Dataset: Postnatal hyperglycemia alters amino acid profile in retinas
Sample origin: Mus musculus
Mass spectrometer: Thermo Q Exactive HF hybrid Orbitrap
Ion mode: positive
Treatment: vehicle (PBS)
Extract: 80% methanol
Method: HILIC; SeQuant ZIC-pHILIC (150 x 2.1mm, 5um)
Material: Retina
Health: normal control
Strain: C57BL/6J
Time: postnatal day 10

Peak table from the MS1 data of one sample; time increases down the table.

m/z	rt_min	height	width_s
264.143	10.94	1.2e6	16
132.054	10.94	1.0e6	17
285.128	10.94	7.3e5	14
132.098	10.94	7.2e5	9
263.146	10.97	7.2e7	16
114.066	10.97	6.8e6	23
525.285	10.97	2.0e6	10
131.658	10.97	9.0e5	19
132.497	10.97	7.9e5	15
132.076	10.99	2.3e9	26
133.074	10.99	2.5e7	23
87.079	10.99	5.1e5	15
131.660	11.01	6.2e5	13
132.495	11.01	5.6e5	23
263.222	11.04	4.8e5	17
132.104	11.05	2.3e7	16
132.159	11.08	2.9e6	5
132.132	11.10	1.6e6	7
132.099	11.10	9.4e5	20
132.159	11.12	2.2e6	9
132.131	11.12	1.6e6	7
90.055	11.15	3.4e7	22
217.129	11.17	2.5e6	12
129.066	11.17	1.7e6	8
157.080	11.17	1.0e6	7
215.069	11.19	1.1e6	12
94.063	11.19	5.7e5	12
132.104	11.21	5.4e6	6
147.109	11.21	8.0e5	6
261.144	11.21	5.4e5	13
156.077	11.24	2.6e7	16
165.088	11.24	3.4e6	15
110.072	11.24	2.2e6	15
230.095	11.24	1.3e6	13
126.047	11.24	7.3e5	15
229.118	11.25	3.1e6	16
147.108	11.25	2.8e6	6
125.996	11.25	1.6e6	8
120.066	11.25	1.4e6	17
190.071	11.25	8.2e5	12
